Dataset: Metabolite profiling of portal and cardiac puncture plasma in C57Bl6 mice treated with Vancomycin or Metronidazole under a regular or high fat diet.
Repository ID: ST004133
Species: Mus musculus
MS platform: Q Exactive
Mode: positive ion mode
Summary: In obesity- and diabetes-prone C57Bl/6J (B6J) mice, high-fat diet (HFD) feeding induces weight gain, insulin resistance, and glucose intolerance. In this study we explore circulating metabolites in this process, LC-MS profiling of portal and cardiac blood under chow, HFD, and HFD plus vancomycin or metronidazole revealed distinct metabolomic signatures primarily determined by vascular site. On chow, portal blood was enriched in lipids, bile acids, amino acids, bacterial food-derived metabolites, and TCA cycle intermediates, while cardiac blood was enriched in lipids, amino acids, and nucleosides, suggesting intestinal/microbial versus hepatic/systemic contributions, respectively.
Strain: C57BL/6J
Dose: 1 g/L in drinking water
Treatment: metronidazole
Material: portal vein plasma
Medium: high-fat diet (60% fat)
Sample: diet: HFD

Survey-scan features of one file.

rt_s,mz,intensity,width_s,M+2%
289,204.055,1.3e6,3,-
289,157.028,1.7e6,4,-
289,101.003,1.6e6,7,-
290,639.748,9.5e5,3,-
290,391.098,1.1e6,3,-
290,408.239,4.4e5,2,-
291,188.102,7.9e5,3,-
292,639.758,5.9e5,5,-
294,366.099,5.2e5,1,-
295,137.045,2.5e5,5,-
295,408.216,1.6e5,6,-
295,386.143,7.9e5,2,-
295,181.089,6.1e5,5,-
295,156.076,1.6e5,3,-
296,199.099,1.6e6,7,-
297,159.937,3.0e5,2,-
297,145.049,2.7e6,9,-
297,480.275,2.7e6,3,-
297,516.296,2.4e6,3,-
297,462.264,2.0e6,3,-
297,538.277,9.6e5,4,-
298,162.075,7.4e5,7,-
298,639.758,2.9e5,3,-
298,163.059,1.6e6,9,-
298,144.065,4.3e5,3,-
298,200.100,2.7e5,2,-
298,136.038,4.8e5,1,-
298,159.939,2.7e5,2,-
299,271.090,7.9e5,5,-
299,244.077,1.0e6,3,-
299,360.147,4.0e5,2,-
299,109.028,3.7e5,6,-
299,365.102,2.9e5,2,-
299,344.079,2.2e5,3,-
299,85.028,2.3e6,10,-
299,154.049,1.7e6,4,-
299,97.028,1.6e6,4,-
299,651.529,5.1e5,3,-
299,383.113,4.6e5,2,-
299,204.086,3.2e5,2,-
300,127.038,1.4e6,9,-
300,219.025,3.7e5,1,-
300,616.171,2.7e5,4,-
300,275.991,2.3e5,5,-
300,410.048,2.2e5,1,-
300,639.749,2.0e5,2,-
300,136.039,7.8e5,3,-
301,625.513,9.6e5,3,-
301,290.074,2.1e5,2,-
301,652.532,2.0e5,3,-
301,227.149,4.3e5,3,-
302,79.026,6.5e5,2,-
302,613.514,2.0e5,2,-
302,623.497,2.8e5,3,-
302,532.366,1.8e5,2,-
303,599.499,2.6e6,3,-
303,480.275,7.4e5,3,-
303,498.285,3.5e5,3,-
303,114.091,1.8e5,2,-
303,534.325,3.4e5,3,-
303,516.296,3.3e5,2,-
303,580.913,2.1e5,3,-
303,499.289,1.9e5,1,-
303,551.894,1.8e5,3,-
304,629.544,6.7e5,2,-
304,219.025,2.3e5,2,-
304,196.125,1.9e5,1,-
304,601.515,9.2e5,3,-
304,235.091,2.2e5,4,-
304,580.412,1.7e5,2,-
304,168.122,1.6e5,3,-
305,79.019,2.2e6,4,-
305,79.027,3.5e5,3,-
305,551.392,3.1e5,6,-
305,135.101,2.2e5,9,-
305,181.052,1.7e5,4,-
305,74.096,1.9e6,1,-
305,631.445,3.5e5,8,-
305,466.172,3.2e5,2,-
305,494.204,1.9e5,1,-
306,474.324,3.0e5,5,-
306,268.102,1.0e6,5,-
306,660.465,2.1e5,4,-
306,79.018,2.7e6,5,-
306,575.499,2.0e6,3,-
306,152.056,5.0e5,4,-
306,226.127,3.0e5,4,-
307,577.515,3.7e5,4,-
307,416.282,3.2e5,6,-
307,212.148,1.5e5,1,-
307,602.927,3.0e5,7,-
307,522.371,2.9e5,5,-
307,172.096,2.3e5,7,-
307,493.350,2.1e5,5,-
307,414.175,1.7e5,3,-
308,202.052,2.4e5,5,-
308,240.151,1.8e5,13,-
308,74.096,2.4e6,2,-
308,390.102,2.0e5,3,-
308,190.106,2.0e5,5,-
308,239.147,1.3e6,24,-
309,391.099,7.4e5,3,-
309,602.425,4.0e5,8,-
309,307.024,3.2e5,5,-
309,100.111,2.3e5,7,-
310,682.979,2.1e5,6,-
310,711.498,1.8e5,7,-
310,319.073,1.8e5,5,-
310,283.173,1.1e6,7,-
310,263.072,6.1e5,10,-
310,256.174,5.9e5,21,-
310,204.055,4.6e5,5,-
310,573.404,4.2e5,7,-
310,74.096,2.7e6,2,-
310,320.094,2.7e5,5,-
310,219.025,2.3e5,5,-
310,300.199,2.2e6,8,-
310,328.230,5.1e5,7,-
310,284.205,4.0e5,21,-
311,130.158,9.8e5,40,-
311,83.060,9.8e5,28,-
311,298.112,9.4e5,8,-
311,166.071,3.1e5,6,-
311,573.906,3.0e5,9,-
311,603.427,1.7e5,3,-
311,682.477,2.8e5,6,-
311,212.148,1.7e5,18,-
311,301.203,3.4e5,7,-
312,240.179,4.3e5,66,-
312,544.384,3.8e5,8,-
312,358.241,2.3e5,6,-
312,305.155,1.9e5,7,-
312,464.329,1.5e5,5,-
312,116.070,1.5e5,8,-
312,284.176,1.5e5,6,-
312,235.091,4.4e5,8,-
313,85.039,2.3e5,23,-
313,280.148,1.8e6,7,-
313,103.050,6.0e5,8,-
313,653.458,3.9e5,7,-
313,544.886,2.3e5,7,-
313,217.103,1.6e5,12,-
313,273.046,9.8e5,8,-
314,653.959,2.5e5,6,-
315,80.027,1.7e5,3,-
315,505.386,2.5e5,3,-
316,515.363,2.2e5,8,-
316,80.027,1.8e5,2,-
316,624.939,3.0e5,7,-
316,238.092,2.7e5,6,-
316,260.073,4.8e5,13,-
316,141.000,3.8e5,73,-
316,733.511,1.6e5,4,-
317,130.060,4.0e5,26,-
318,624.437,3.9e5,9,-
318,704.491,2.8e5,6,-
318,257.111,2.5e5,5,-
318,491.371,1.5e5,4,-
319,595.417,3.6e5,8,-
319,550.625,7.1e5,4,9
320,518.350,1.8e5,6,-
320,529.043,1.5e5,5,-
320,81.025,3.1e5,4,-
320,522.594,1.7e5,5,-
320,486.342,1.6e5,5,-
321,80.020,1.0e6,3,-
321,233.062,6.7e5,7,-
322,158.026,1.1e6,74,-
322,675.470,3.2e5,7,-
322,196.153,3.2e5,23,-
322,296.043,2.9e5,20,-
322,566.396,2.8e5,8,-
322,173.077,1.9e5,19,-
322,509.696,1.8e5,4,-
323,211.043,2.5e5,9,-
323,114.091,2.2e5,57,-
323,646.450,3.2e5,8,-
323,510.030,1.6e5,4,-
324,527.400,2.5e5,4,-
324,130.049,2.3e5,11,-
324,190.049,4.9e5,3,-
324,223.987,2.8e5,62,-
324,135.101,2.5e5,60,-
324,98.984,1.6e5,3,-
324,220.062,4.1e5,7,-
324,244.060,2.8e5,5,-
325,203.034,1.5e5,5,-
325,222.078,1.7e5,8,-
325,726.504,1.7e5,7,-
325,460.308,2.0e5,6,-
325,537.376,1.6e5,9,-
326,173.128,9.1e5,4,-
326,267.135,1.9e5,7,-
326,120.011,4.6e5,5,-
326,144.008,3.0e5,4,-
326,617.429,2.6e5,8,-
326,81.025,2.4e5,4,-
326,245.946,1.5e5,5,-
326,219.009,5.6e5,5,-
326,223.964,2.9e5,5,-
326,697.483,2.4e5,9,-
327,122.026,2.4e5,5,-
327,181.052,7.1e5,6,-
327,183.112,7.0e5,5,-
327,513.384,1.9e5,3,-
328,708.141,1.4e6,4,-
328,226.109,3.3e5,5,-
328,155.053,4.2e5,5,-
328,617.931,1.9e5,8,-
328,524.371,1.5e5,9,-
328,312.128,3.3e5,4,-
328,710.139,2.4e5,4,-
329,226.081,1.2e6,5,-
329,204.085,1.0e6,14,-
329,222.096,9.4e5,14,-
329,83.060,7.7e5,5,-
329,133.071,1.6e5,4,-
329,248.062,1.5e5,6,-
329,697.985,1.7e5,7,-
329,140.106,2.5e5,12,-
329,112.050,2.0e5,5,-
330,774.536,1.2e6,3,-
330,780.581,8.1e5,9,-
330,86.282,1.8e5,2,-
330,80.020,5.9e5,24,-
330,151.096,7.3e5,70,-
330,762.535,2.0e5,3,-
330,772.520,1.6e5,3,-
331,79.022,1.4e6,1,-
331,788.514,1.8e5,5,-
332,80.024,1.5e6,4,-
332,83.168,1.6e5,3,-
332,668.965,1.6e5,8,-
332,372.256,1.8e5,6,-
332,549.914,1.8e5,2,-
332,138.054,1.8e5,13,-
333,344.225,1.9e6,6,-
333,790.530,1.3e6,3,-
333,83.060,7.2e5,3,-
333,724.521,2.1e6,3,-
333,792.546,2.0e6,3,18
333,81.025,1.5e5,17,-
333,360.336,1.1e6,3,33
333,549.413,3.0e5,3,-
333,327.199,2.5e5,6,-
333,136.061,2.2e5,4,-
333,387.355,2.0e5,3,-
333,205.067,2.0e6,6,-
333,783.601,5.2e5,4,-
333,505.024,2.0e5,3,-
333,588.409,1.8e5,8,-
333,245.081,1.5e5,8,-
333,333.199,1.5e5,5,-
334,668.463,2.6e5,8,-
334,85.392,2.1e5,2,-
334,391.281,1.9e5,66,-
334,385.086,2.6e6,4,9
334,782.598,8.9e5,5,-
334,388.391,3.9e5,3,-
335,244.077,1.6e6,18,-
335,770.554,8.5e5,4,-
335,428.246,2.5e5,10,-
335,85.393,2.1e5,2,-
335,74.096,2.6e6,5,-
335,84.945,2.1e5,3,-
335,83.060,6.9e5,3,14
335,186.075,3.0e5,14,-
335,639.442,2.1e5,9,-
336,750.536,2.2e6,3,-
336,754.567,2.1e6,3,16
336,267.153,5.6e5,7,-
336,738.499,2.1e5,7,-
336,728.552,7.2e5,3,-
336,342.370,2.3e5,3,-
336,474.203,2.1e5,4,-
336,762.499,2.1e5,3,-
336,726.536,4.9e5,4,-
336,719.496,1.7e5,6,-
337,535.397,1.9e5,3,-
337,700.521,6.7e5,3,-
337,702.537,3.6e5,4,-
337,727.540,2.5e5,3,-
337,126.054,1.6e5,47,-
337,745.491,3.7e5,3,11
337,276.068,2.5e5,4,-
338,214.084,2.3e5,12,-
338,759.601,2.8e5,3,-
338,307.163,2.1e5,3,-
339,215.092,1.9e6,77,-
339,366.289,5.2e5,3,31
339,758.597,4.7e5,4,-
339,173.091,4.6e5,5,-
339,82.726,2.4e5,3,-
339,82.725,1.6e5,3,-
339,185.127,9.3e5,4,-
339,581.329,2.9e5,3,-
340,83.060,6.6e5,5,-
340,760.612,2.6e5,3,-
340,100.075,2.4e5,70,-
340,226.142,1.9e5,7,-
340,690.475,1.8e5,8,-
340,539.047,1.5e5,7,-
340,730.568,1.5e6,3,-
340,516.298,1.6e5,6,-
340,714.501,1.7e5,3,-
340,610.421,1.6e5,9,-
340,732.583,7.9e5,3,13
340,348.323,2.1e5,6,-
340,520.034,1.6e5,7,-
341,364.119,1.8e5,1,-
341,270.313,4.5e5,4,-
341,677.241,3.6e5,5,-
341,571.425,2.6e5,4,-
341,354.407,1.8e5,3,-
341,704.552,3.3e5,3,14
341,132.076,1.9e5,1,-
341,203.051,1.6e5,2,-
342,496.204,3.1e5,9,-
342,519.699,2.0e5,6,-
343,340.355,1.4e6,5,-
344,130.158,1.1e6,1,-
344,262.178,3.2e5,6,-
344,102.127,4.5e5,34,-
344,374.339,3.5e5,4,-
344,254.158,3.0e5,12,-
344,661.455,1.6e5,8,-
344,468.438,4.6e5,3,-
344,500.352,1.6e5,5,-
345,361.271,2.4e5,3,-
345,157.060,5.2e5,4,-
345,130.158,1.6e6,2,-
346,557.409,2.4e5,3,-
346,335.092,2.1e5,5,-
346,79.019,3.2e5,4,-
347,554.055,1.5e5,6,-
347,368.422,2.6e6,3,4
347,130.158,2.1e6,2,-
347,314.339,1.5e5,5,-
347,440.407,7.7e5,3,6
348,112.050,4.0e5,5,-
348,495.212,2.7e6,9,-
348,346.308,1.5e6,4,2
348,286.308,1.9e5,3,-
348,615.175,1.6e5,3,-
348,130.158,2.6e6,1,-
348,516.191,9.9e5,5,-
348,258.107,4.0e5,5,-
348,155.081,2.3e5,5,-
348,534.375,1.8e5,8,-
349,102.127,4.8e5,6,-
349,229.270,1.6e5,5,-
349,173.091,1.0e6,4,-
349,312.324,3.5e5,6,-
349,122.096,3.3e5,63,-
349,517.194,3.0e5,5,-
349,270.314,1.7e5,3,-
349,342.370,8.3e5,4,-
349,593.438,2.9e5,4,-
350,228.267,8.7e5,5,-
350,139.049,7.3e5,1,-
350,340.391,5.6e5,3,-
350,166.071,1.2e6,2,-
350,214.084,1.6e5,4,-
350,372.241,3.4e5,3,-
351,388.251,1.6e6,5,3
351,358.225,2.7e5,3,-
351,416.282,1.6e5,5,-
351,166.071,1.8e6,1,-
351,515.027,1.8e5,7,-
352,188.053,2.0e5,3,-
352,272.256,1.6e5,3,-
352,258.277,5.9e5,3,-
352,211.043,1.9e5,6,-
352,139.049,1.6e6,3,-
352,337.209,2.4e5,4,-
352,173.077,2.1e5,21,-
352,500.303,1.7e5,7,-
352,473.276,1.6e5,7,-
353,242.283,2.4e5,4,-
353,244.077,7.7e5,5,-
353,312.360,5.0e5,3,-
353,203.052,3.3e5,6,-
353,472.272,6.7e5,7,-
353,186.221,2.7e5,16,-
354,200.236,8.6e5,4,-
354,579.422,2.7e5,3,-
354,300.287,2.6e5,3,-
354,318.277,2.5e5,5,-
354,277.087,1.8e5,4,-
354,116.106,1.7e5,26,-
354,328.318,1.9e5,4,-
354,169.075,4.4e5,3,-
354,271.204,2.0e5,3,-
354,302.303,1.5e5,3,-
355,212.117,3.8e5,3,-
355,430.386,2.0e5,3,-
355,314.339,1.8e5,7,-
355,245.184,6.7e5,5,-
355,348.323,5.6e5,5,5
356,226.142,3.0e5,7,-
